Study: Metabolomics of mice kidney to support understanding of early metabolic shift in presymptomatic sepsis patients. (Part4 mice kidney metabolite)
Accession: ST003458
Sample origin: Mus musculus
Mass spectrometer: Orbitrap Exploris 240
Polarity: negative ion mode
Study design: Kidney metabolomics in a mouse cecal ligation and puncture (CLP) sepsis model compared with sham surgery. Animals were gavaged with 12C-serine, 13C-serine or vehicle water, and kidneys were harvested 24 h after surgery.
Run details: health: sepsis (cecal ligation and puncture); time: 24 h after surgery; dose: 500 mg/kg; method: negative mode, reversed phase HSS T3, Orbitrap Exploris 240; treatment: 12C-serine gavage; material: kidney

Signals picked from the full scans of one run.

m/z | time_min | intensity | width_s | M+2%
625.429 | 7.40 | 1.2e7 | 3 | 7
671.435 | 7.40 | 7.7e6 | 3 | 9
661.406 | 7.40 | 5.3e6 | 3 | 36
739.422 | 7.40 | 5.1e6 | 3 | 8
688.425 | 7.40 | 4.3e6 | 3 | 8
684.413 | 7.40 | 2.4e6 | 3 | 10
223.028 | 7.40 | 8.7e5 | 3 | -
68.996 | 7.41 | 1.3e6 | 8 | -
202.079 | 7.41 | 6.9e5 | 3 | -
100.934 | 7.44 | 2.5e6 | 9 | -
201.113 | 7.46 | 1.0e6 | 3 | -
501.330 | 7.48 | 8.6e5 | 3 | 6
569.317 | 7.48 | 6.6e5 | 3 | -
404.186 | 7.55 | 7.7e5 | 3 | -
614.414 | 7.65 | 8.1e5 | 3 | 7
568.408 | 7.65 | 8.1e5 | 3 | -
682.401 | 7.65 | 8.1e5 | 3 | -
242.176 | 7.72 | 2.7e6 | 3 | -
145.931 | 7.72 | 1.2e6 | 9 | -
297.047 | 7.74 | 1.2e6 | 3 | -
413.975 | 7.74 | 8.2e5 | 3 | 17
135.902 | 7.75 | 8.4e5 | 9 | -
145.931 | 7.79 | 1.5e6 | 3 | -
383.982 | 7.82 | 5.2e6 | 3 | 10
373.953 | 7.82 | 2.2e6 | 3 | 42
100.934 | 7.86 | 4.6e6 | 20 | -
135.902 | 7.95 | 1.5e6 | 11 | -
293.176 | 7.97 | 7.2e5 | 3 | -
207.139 | 8.01 | 7.7e5 | 3 | -
100.934 | 8.02 | 5.5e6 | 10 | -
112.986 | 8.08 | 3.0e6 | 37 | -
458.001 | 8.28 | 2.6e6 | 3 | 16
447.972 | 8.28 | 1.1e6 | 3 | 48
100.934 | 8.36 | 4.5e6 | 32 | -
129.936 | 8.36 | 1.7e6 | 65 | -
137.899 | 8.36 | 6.6e5 | 57 | -
177.957 | 8.37 | 7.6e5 | 66 | -
135.902 | 8.46 | 2.1e6 | 35 | -
167.928 | 8.47 | 6.5e5 | 57 | -
265.148 | 8.50 | 3.4e6 | 3 | 5
297.153 | 8.56 | 2.1e6 | 8 | 5
225.897 | 8.64 | 1.9e6 | 57 | -
125.873 | 8.64 | 1.3e6 | 49 | -
215.869 | 8.64 | 1.3e6 | 56 | -
112.986 | 8.65 | 2.7e6 | 5 | -
127.870 | 8.65 | 8.9e5 | 56 | -
217.866 | 8.66 | 8.2e5 | 56 | -
100.934 | 8.69 | 4.7e6 | 3 | -
145.931 | 8.70 | 2.4e6 | 59 | -
221.947 | 8.70 | 1.6e6 | 65 | -
235.926 | 8.71 | 2.4e6 | 66 | -
135.902 | 8.71 | 2.1e6 | 13 | -
125.873 | 8.72 | 1.3e6 | 7 | -
227.894 | 8.72 | 6.3e5 | 59 | -
211.918 | 8.75 | 1.1e6 | 57 | -
206.973 | 8.76 | 7.4e5 | 60 | -
100.934 | 8.78 | 3.2e6 | 5 | -
556.228 | 8.79 | 2.3e6 | 6 | 14
547.281 | 8.80 | 7.9e5 | 5 | -
411.305 | 8.81 | 4.5e7 | 4 | 4
457.311 | 8.81 | 3.8e7 | 4 | 5
823.618 | 8.81 | 1.2e7 | 3 | 14
112.986 | 8.81 | 5.4e6 | 8 | -
525.299 | 8.81 | 4.0e6 | 4 | 7
447.282 | 8.81 | 3.3e6 | 3 | 31
474.301 | 8.81 | 3.2e6 | 3 | 6
845.600 | 8.81 | 2.8e6 | 3 | 21
68.996 | 8.81 | 2.5e6 | 8 | -
202.079 | 8.81 | 1.7e6 | 4 | -
511.230 | 8.81 | 1.6e6 | 4 | 5
723.482 | 8.81 | 1.4e6 | 3 | 13
876.530 | 8.81 | 1.2e6 | 4 | 25
540.234 | 8.81 | 1.2e6 | 4 | 11
130.944 | 8.81 | 1.2e6 | 5 | -
470.288 | 8.81 | 8.8e5 | 3 | -
912.506 | 8.81 | 7.5e5 | 4 | 45
543.257 | 8.81 | 7.5e5 | 3 | 19
536.171 | 8.81 | 7.2e5 | 5 | 68
859.595 | 8.81 | 6.5e5 | 3 | 47
479.293 | 8.82 | 3.0e6 | 5 | 7
721.487 | 8.82 | 1.1e6 | 3 | -
309.174 | 8.83 | 6.2e6 | 3 | 33
546.199 | 8.84 | 9.7e5 | 6 | -
100.934 | 8.85 | 5.8e6 | 32 | -
532.020 | 8.93 | 1.9e6 | 3 | 21
521.991 | 8.93 | 8.3e5 | 3 | 52
311.169 | 8.94 | 4.0e6 | 6 | 4
129.936 | 8.94 | 1.9e6 | 28 | -
125.873 | 8.97 | 1.4e6 | 40 | -
353.200 | 9.04 | 1.6e6 | 3 | 4
436.132 | 9.08 | 8.0e5 | 4 | 32
446.161 | 9.08 | 6.7e5 | 5 | -
421.227 | 9.16 | 4.2e6 | 4 | 3
145.931 | 9.16 | 2.5e6 | 27 | -
397.226 | 9.17 | 9.9e5 | 4 | 3
441.253 | 9.26 | 6.3e5 | 4 | -
68.996 | 9.27 | 1.8e6 | 122 | -
145.931 | 9.34 | 2.2e6 | 7 | -
293.179 | 9.40 | 1.5e6 | 4 | 5
325.184 | 9.42 | 4.6e6 | 7 | 4
100.934 | 9.45 | 5.5e6 | 25 | -
101.934 | 9.45 | 6.7e5 | 215 | -
112.986 | 9.60 | 2.6e6 | 26 | -
125.873 | 9.65 | 1.4e6 | 14 | -
100.934 | 9.77 | 5.1e6 | 9 | -
145.931 | 9.80 | 2.7e6 | 45 | -
135.902 | 9.80 | 2.3e6 | 86 | -
100.934 | 9.93 | 4.1e6 | 5 | -
612.331 | 9.97 | 6.3e5 | 5 | 7
339.200 | 10.00 | 1.8e6 | 7 | 4
100.934 | 10.02 | 4.4e6 | 9 | -
112.986 | 10.04 | 2.9e6 | 91 | -
564.331 | 10.04 | 1.2e6 | 4 | 6
328.098 | 10.06 | 7.4e5 | 4 | -
125.873 | 10.14 | 1.4e6 | 26 | -
145.931 | 10.23 | 2.6e6 | 8 | -
145.931 | 10.29 | 2.4e6 | 3 | -
145.931 | 10.38 | 2.6e6 | 15 | -
145.931 | 10.58 | 2.5e6 | 7 | -
100.934 | 10.60 | 4.3e6 | 32 | -
125.873 | 10.61 | 1.4e6 | 34 | -
145.931 | 10.70 | 2.7e6 | 16 | -
100.934 | 10.72 | 3.4e6 | 7 | -
100.934 | 10.93 | 5.1e6 | 10 | -
135.902 | 11.21 | 2.5e6 | 76 | -
100.934 | 11.28 | 5.4e6 | 28 | -
100.934 | 11.44 | 5.8e6 | 35 | -
145.931 | 11.46 | 2.9e6 | 58 | -
125.873 | 11.51 | 1.5e6 | 74 | -
127.870 | 11.52 | 9.9e5 | 239 | -
125.873 | 12.00 | 1.5e6 | 22 | -
112.986 | 12.04 | 2.6e6 | 49 | -
100.934 | 12.11 | 4.5e6 | 35 | -
145.931 | 12.13 | 2.8e6 | 36 | -
112.986 | 12.45 | 2.5e6 | 30 | -
145.931 | 12.58 | 2.7e6 | 9 | -
125.873 | 12.88 | 1.5e6 | 59 | -
68.996 | 13.01 | 1.4e6 | 16 | -
112.986 | 13.02 | 2.9e6 | 22 | -
454.135 | 13.02 | 7.5e5 | 7 | 67
100.934 | 13.11 | 6.0e6 | 62 | -
129.936 | 13.11 | 2.0e6 | 260 | -
85.947 | 13.11 | 6.5e5 | 311 | -
145.931 | 13.13 | 3.0e6 | 35 | -
68.996 | 13.23 | 1.1e6 | 3 | -
68.996 | 13.37 | 1.1e6 | 9 | -
112.986 | 13.45 | 2.5e6 | 23 | -
112.986 | 13.64 | 2.5e6 | 9 | -
125.873 | 13.84 | 1.5e6 | 44 | -
145.931 | 13.85 | 3.0e6 | 50 | -
68.996 | 13.90 | 1.2e6 | 35 | -
112.986 | 14.02 | 2.5e6 | 20 | -
100.934 | 14.10 | 4.7e6 | 24 | -
127.870 | 14.24 | 9.6e5 | 126 | -
125.873 | 14.34 | 1.4e6 | 40 | -
412.192 | 14.46 | 1.4e6 | 14 | 6
145.931 | 14.63 | 2.7e6 | 39 | -
145.931 | 14.80 | 2.7e6 | 8 | -
